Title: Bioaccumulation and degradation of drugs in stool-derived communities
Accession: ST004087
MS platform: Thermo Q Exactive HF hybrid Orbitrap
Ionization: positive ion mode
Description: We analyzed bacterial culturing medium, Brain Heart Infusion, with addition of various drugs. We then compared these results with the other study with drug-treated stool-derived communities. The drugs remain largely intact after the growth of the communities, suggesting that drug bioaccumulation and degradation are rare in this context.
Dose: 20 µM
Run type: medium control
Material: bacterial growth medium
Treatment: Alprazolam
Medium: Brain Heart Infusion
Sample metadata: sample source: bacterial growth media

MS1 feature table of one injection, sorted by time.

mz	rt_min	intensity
273.1598	1.61	4.1e5
310.1760	1.61	4.0e5
236.1646	1.61	4.0e5
383.1675	1.61	4.0e5
379.1065	1.61	3.6e5
118.0654	1.62	2.4e6
140.0819	1.62	2.3e6
463.2413	1.62	2.0e6
195.1493	1.62	1.8e6
570.3134	1.62	1.3e6
232.1446	1.62	1.1e6
345.2133	1.62	5.9e5
364.2232	1.62	5.8e5
188.1645	1.62	4.8e5
117.0661	1.62	4.3e5
592.2951	1.62	4.3e5
218.1540	1.62	4.3e5
450.1990	1.62	3.5e5
343.0589	1.63	8.3e5
360.2130	1.63	6.6e5
288.1917	1.63	6.2e5
136.5075	1.63	5.7e5
135.6180	1.63	5.3e5
645.3215	1.63	3.8e5
432.1079	1.63	3.5e5
331.2243	1.63	3.5e5
60.0449	1.63	3.1e6
212.1282	1.63	1.4e6
227.1501	1.63	1.3e6
338.0799	1.63	1.2e6
155.1179	1.63	9.9e5
374.1745	1.63	8.2e5
271.1660	1.63	8.1e5
376.1868	1.63	7.5e5
116.1072	1.63	6.7e5
60.7828	1.63	5.9e5
539.1799	1.63	5.7e5
315.1705	1.63	5.5e5
60.7838	1.63	4.4e5
536.3082	1.63	4.4e5
244.1310	1.63	4.2e5
293.1474	1.63	3.7e5
146.0964	1.63	3.5e5
165.1024	1.64	1.6e6
315.1452	1.64	1.4e6
507.2431	1.64	1.3e6
119.0354	1.64	9.1e5
275.1602	1.64	6.5e5
384.0855	1.64	5.3e5
230.1401	1.64	4.9e5
457.2658	1.64	4.5e5
328.9156	1.64	3.7e5
195.1129	1.65	2.2e6
277.0133	1.65	1.1e6
235.9867	1.65	6.9e5
99.0556	1.65	5.1e5
287.0697	1.65	5.0e5
538.3236	1.65	3.3e5
222.1126	1.65	4.5e6
354.1345	1.65	3.1e6
428.2142	1.65	1.1e6
285.1444	1.65	7.3e5
265.1175	1.65	5.8e5
158.0925	1.65	5.8e5
541.1232	1.65	5.0e5
103.0545	1.65	4.4e5
244.1182	1.65	4.3e5
352.1730	1.65	4.3e5
341.1572	1.65	3.6e5
148.0870	1.65	3.3e5
340.1692	1.66	8.1e5
115.0868	1.66	7.2e5
89.0601	1.66	4.7e5
166.0725	1.66	4.1e5
119.0687	1.66	3.6e5
379.1727	1.67	2.6e6
169.0609	1.67	2.6e6
229.1183	1.67	2.1e6
258.1351	1.67	1.7e6
137.0270	1.67	1.3e6
241.0619	1.67	1.0e6
171.1128	1.67	8.2e5
119.0163	1.67	4.3e5
484.0766	1.67	3.6e5
125.0711	1.67	4.3e6
111.0556	1.67	3.8e6
97.0764	1.67	3.4e6
155.0816	1.67	3.2e6
192.1595	1.67	1.6e6
217.1184	1.67	1.4e6
264.1377	1.67	1.4e6
345.0018	1.67	1.3e6
175.0018	1.67	1.2e6
128.0820	1.67	1.1e6
340.0228	1.67	9.8e5
267.1704	1.67	8.9e5
216.1020	1.67	6.9e5
253.1548	1.67	6.9e5
281.0333	1.67	6.3e5
175.1191	1.67	6.2e5
302.1710	1.67	4.7e5
377.1007	1.67	4.6e5
221.1285	1.67	4.3e5
322.1260	1.67	4.3e5
381.0494	1.67	3.8e5
211.0901	1.67	3.6e5
307.1501	1.67	3.3e5
273.0845	1.68	4.0e6
295.0665	1.68	1.2e6
245.0770	1.68	1.1e6
211.1441	1.68	1.0e6
225.1597	1.68	9.8e5
257.1498	1.68	6.6e5
189.1135	1.68	6.3e5
130.1592	1.68	5.8e5
415.1979	1.68	4.9e5
435.0351	1.68	3.8e5
355.1186	1.68	3.7e5
138.0429	1.69	3.0e6
278.1136	1.69	2.8e6
113.0348	1.69	2.0e6
236.9706	1.69	1.2e6
302.1138	1.69	7.4e5
277.9973	1.69	6.7e5
168.0656	1.69	4.5e5
92.0373	1.69	4.4e5
134.0714	1.69	4.0e5
207.1127	1.69	3.8e5
102.1029	1.69	2.9e6
120.0558	1.69	2.8e6
118.1229	1.69	1.9e6
170.0925	1.69	9.5e5
215.1021	1.69	8.9e5
486.1763	1.69	8.8e5
195.0990	1.69	4.6e5
188.0918	1.69	4.2e5
260.1857	1.69	3.5e5
146.0713	1.70	2.9e6
213.1234	1.70	1.6e6
182.1037	1.70	1.5e6
282.1546	1.70	9.3e5
161.1075	1.70	9.3e5
259.0792	1.70	8.0e5
237.0968	1.70	7.3e5
297.1458	1.70	6.3e5
152.0707	1.70	5.4e5
566.0929	1.70	5.4e5
301.1547	1.70	4.8e5
147.1129	1.70	4.3e5
186.1489	1.70	4.1e5
192.1019	1.70	3.7e5
340.1868	1.70	3.7e5
247.1291	1.70	3.5e5
144.0809	1.71	2.4e6
254.1234	1.71	2.1e6
458.0620	1.71	1.0e6
346.1873	1.71	6.3e5
163.0602	1.71	5.7e5
165.0789	1.71	5.2e5
133.0608	1.71	4.9e5
451.1608	1.71	3.5e5
100.1124	1.71	2.2e6
136.0757	1.71	1.1e6
266.8786	1.71	7.4e5
163.0866	1.71	6.7e5
230.1289	1.71	6.1e5
222.0849	1.71	4.6e5
131.0605	1.71	3.4e5
67.0264	1.72	4.1e6
363.0499	1.72	2.2e6
284.1395	1.72	1.8e6
589.1201	1.72	1.2e6
319.1617	1.72	8.7e5
296.0328	1.72	8.7e5
350.1558	1.72	8.1e5
269.3450	1.72	3.3e5
368.0289	1.73	2.7e6
313.1619	1.73	1.3e6
467.1999	1.73	1.0e6
67.2761	1.73	6.5e5
283.2017	1.73	4.3e5
84.0812	1.73	4.5e6
128.1072	1.73	2.8e6
160.1081	1.73	2.0e6
213.0869	1.73	1.0e6
144.1131	1.73	8.6e5
534.1031	1.73	7.3e5
309.2286	1.73	6.2e5
274.2741	1.73	6.0e5
251.1754	1.73	5.7e5
213.1347	1.73	5.0e5
87.0921	1.73	4.8e5
113.0711	1.73	4.1e5
522.1030	1.74	2.1e6
103.1314	1.74	1.1e6
635.1617	1.74	7.9e5
245.1285	1.74	7.9e5
67.2772	1.74	4.9e5
156.1384	1.74	4.7e5
381.1630	1.75	4.6e6
268.1306	1.75	1.1e6
141.0006	1.75	9.3e5
124.0758	1.75	9.2e5
186.1237	1.75	8.9e5
269.3378	1.75	6.6e5
100.0953	1.75	6.0e5
193.0643	1.75	5.0e5
230.1442	1.75	3.4e6
158.0271	1.75	1.5e6
229.0972	1.75	1.3e6
201.0871	1.75	1.1e6
113.7237	1.75	8.0e5
590.1224	1.75	5.3e5
100.0872	1.75	5.2e5
435.0821	1.76	1.8e6
113.7261	1.76	1.7e6
261.1447	1.76	1.2e6
195.1606	1.76	1.2e6
327.0498	1.76	6.3e5
150.0584	1.76	6.0e5
125.1074	1.76	5.4e5
130.0500	1.76	4.3e5
116.1435	1.77	2.1e6
136.0482	1.77	1.2e6
127.0868	1.77	1.0e6
440.1087	1.77	9.8e5
269.1862	1.77	9.0e5
147.1128	1.77	4.1e5
106.0689	1.78	2.5e6
98.5124	1.78	2.5e6
255.0174	1.78	1.1e6
179.1180	1.78	1.0e6
170.1290	1.78	9.2e5
246.1701	1.78	5.2e5
89.5073	1.79	8.9e5
89.0424	1.79	4.1e6
104.4054	1.79	3.4e6
103.8104	1.79	3.0e6
292.1291	1.79	1.1e6
97.9691	1.79	9.5e5
195.1128	1.79	7.1e5
102.0916	1.80	2.9e6
312.1916	1.80	2.4e6
164.0567	1.80	6.9e5
189.1313	1.80	4.6e5
60.0813	1.80	1.7e6
186.9809	1.80	7.2e5
207.2068	1.81	3.7e6
232.1195	1.81	3.7e5
188.1282	1.82	4.4e6
247.1190	1.82	8.5e5
287.8889	1.82	6.3e5
313.1434	1.82	6.1e5
81.0339	1.82	2.7e6
104.4074	1.82	1.2e6
103.8086	1.82	9.7e5
181.9883	1.82	6.9e5
175.1192	1.82	5.3e5
112.0871	1.83	1.3e6
273.1445	1.83	8.6e5
328.9157	1.83	7.0e5
187.0866	1.83	6.6e5
289.0116	1.83	6.1e5
148.1139	1.83	6.0e5
251.1755	1.84	2.0e6
235.1443	1.84	3.8e5
72.0813	1.85	4.5e6
85.0765	1.85	4.0e6
190.1074	1.85	2.6e6
114.0914	1.85	1.2e6
156.1020	1.85	9.5e5
311.1059	1.85	7.8e5
147.1128	1.85	7.2e5
146.9804	1.85	5.9e5
158.1540	1.85	4.2e5
189.0870	1.85	4.1e5
186.0761	1.85	2.5e6
214.1186	1.85	2.4e6
180.1020	1.85	2.0e6
285.1598	1.85	1.5e6
208.1809	1.85	1.4e6
390.1760	1.85	8.1e5
272.1606	1.85	6.8e5
239.1391	1.85	4.7e5
247.1079	1.85	4.4e5
246.1449	1.85	3.3e5
230.1024	1.86	4.0e6
747.3714	1.86	2.8e6
90.0554	1.86	2.5e6
469.2661	1.86	7.0e5
124.0759	1.86	6.0e5
272.1284	1.86	5.9e5
170.0924	1.86	5.4e5
123.0918	1.86	4.8e5
212.0919	1.86	4.8e5
248.1130	1.86	4.4e5
299.1755	1.86	4.2e5
154.1056	1.86	4.1e5
97.0764	1.86	4.0e5
208.1445	1.86	3.8e5
487.2764	1.87	6.0e5
212.1030	1.87	5.0e5
313.2122	1.87	4.8e5
510.2925	1.87	4.1e5
270.0951	1.87	3.8e5
197.1286	1.87	4.0e6
88.0761	1.87	3.0e6
158.0925	1.87	1.7e6
243.1452	1.87	5.4e5
198.1125	1.87	4.3e5
128.0820	1.87	4.1e5
171.1128	1.87	4.1e5
193.1085	1.87	3.6e5
60.0450	1.88	3.7e6
151.0754	1.88	2.3e6
168.1020	1.88	1.5e6
89.1158	1.88	5.4e5
328.1869	1.88	4.9e5
378.2393	1.89	1.2e6
261.1235	1.89	1.1e6
293.1134	1.89	8.9e5
220.1081	1.89	6.1e5
624.2461	1.89	5.0e5
354.1658	1.89	4.7e5
267.1705	1.89	4.3e5
244.2020	1.89	3.6e5
261.0905	1.89	3.5e5
90.0554	1.89	4.2e6
176.0918	1.89	1.6e6
231.1340	1.89	1.2e6
264.1133	1.89	9.4e5
310.2126	1.89	9.4e5
86.0605	1.89	9.1e5
457.3389	1.89	8.8e5
398.2401	1.89	8.7e5
489.3078	1.89	8.3e5
126.0551	1.89	7.1e5
219.1128	1.89	6.6e5
521.2244	1.89	5.2e5
413.2396	1.89	4.9e5
331.1978	1.89	4.7e5
651.3719	1.89	4.6e5
372.2246	1.89	4.5e5
252.1709	1.89	4.2e5
129.0660	1.89	4.1e5
325.1873	1.89	3.9e5
202.1439	1.89	3.5e5
206.1025	1.89	3.5e5
369.2134	1.89	3.4e5
385.2447	1.89	3.4e5
269.1861	1.90	4.1e6
505.2296	1.90	2.3e6
303.1704	1.90	2.2e6
275.1027	1.90	1.3e6
155.0815	1.90	1.2e6
271.1439	1.90	1.1e6
182.0812	1.90	1.1e6
542.2825	1.90	1.1e6
568.2982	1.90	8.0e5
305.1496	1.90	7.8e5
586.3816	1.90	7.8e5
416.3231	1.90	7.7e5
590.2831	1.90	5.9e5
136.0758	1.90	5.2e5
265.1182	1.90	4.6e5
343.1291	1.90	4.4e5
307.1440	1.90	4.1e5
167.0694	1.90	3.7e5
316.1868	1.90	3.3e5
127.0868	1.91	7.6e5
113.0712	1.91	6.4e5
140.1070	1.91	6.3e5
347.1966	1.91	6.3e5
520.2408	1.91	6.1e5
224.1283	1.91	5.5e5
324.1288	1.91	5.4e5
382.1836	1.91	5.0e5
503.2529	1.91	5.0e5
121.0649	1.91	2.9e6
324.2030	1.91	1.9e6
237.1598	1.91	1.6e6
501.2711	1.91	1.1e6
287.1715	1.91	8.1e5
511.1488	1.91	6.9e5
110.0603	1.91	6.5e5
100.1124	1.91	5.1e5
256.1334	1.91	4.8e5
372.2132	1.91	4.7e5
180.1131	1.91	4.6e5
431.2655	1.91	4.6e5
232.1544	1.92	2.5e6
507.2818	1.92	2.2e6
153.0407	1.92	2.0e6
169.2571	1.92	1.6e6
264.1344	1.92	1.5e6
455.3231	1.92	1.1e6
324.0641	1.92	1.1e6
479.2115	1.92	1.1e6
68.1300	1.92	8.1e5
399.2239	1.92	7.4e5
